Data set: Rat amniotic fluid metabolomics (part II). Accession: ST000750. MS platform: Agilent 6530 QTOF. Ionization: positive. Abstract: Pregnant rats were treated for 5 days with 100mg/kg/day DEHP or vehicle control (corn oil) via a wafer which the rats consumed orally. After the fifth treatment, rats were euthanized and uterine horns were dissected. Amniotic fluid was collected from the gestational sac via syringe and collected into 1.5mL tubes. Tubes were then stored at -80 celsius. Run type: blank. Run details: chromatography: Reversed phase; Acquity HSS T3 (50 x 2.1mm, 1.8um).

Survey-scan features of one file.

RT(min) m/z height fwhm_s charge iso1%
20.15 225.148 3.9e3 4 1 18
20.16 310.235 7.0e3 5 - -
20.19 371.218 3.6e3 5 - -
20.20 371.222 3.8e3 6 1 36
20.20 274.098 7.6e3 6 2 34
20.20 415.282 4.8e3 5 1 33
20.20 357.276 4.5e3 6 1 33
20.20 528.212 3.9e3 4 2 73
20.21 547.185 2.2e4 5 1 30
20.21 593.190 9.7e3 5 1 32
20.21 274.096 8.0e3 3 2 32
20.21 294.610 6.4e3 6 2 42
20.23 307.190 5.2e3 4 1 25
20.25 235.102 4.3e3 7 - -
20.25 276.128 4.0e3 5 - -
20.26 265.144 2.7e4 4 1 17
20.26 181.568 1.1e4 4 2 21
20.26 367.107 6.2e3 5 - -
20.26 223.133 5.7e3 5 - -
20.26 159.573 4.7e3 5 2 22
20.27 139.059 4.9e3 5 - -
20.28 352.226 5.5e3 9 - -
20.28 266.205 5.1e3 6 - -
20.31 422.327 1.3e4 5 1 32
20.35 337.236 1.7e4 4 1 20
20.35 413.268 6.6e3 4 - -
20.35 937.583 4.3e3 4 1 69
20.35 504.243 3.7e3 5 - -
20.36 244.638 1.3e4 6 2 31
20.36 469.296 1.2e4 4 2 59
20.36 450.322 9.3e3 5 1 33
20.36 291.194 7.9e3 5 1 17
20.36 494.285 4.6e3 4 1 34
20.36 506.245 4.5e3 5 - -
20.36 899.637 3.9e3 4 1 57
20.36 921.614 3.8e3 4 1 71
20.37 332.331 5.9e3 7 1 33
20.39 371.221 5.3e3 5 - -
20.40 421.223 3.7e3 5 - -
20.42 383.221 1.1e4 5 1 27
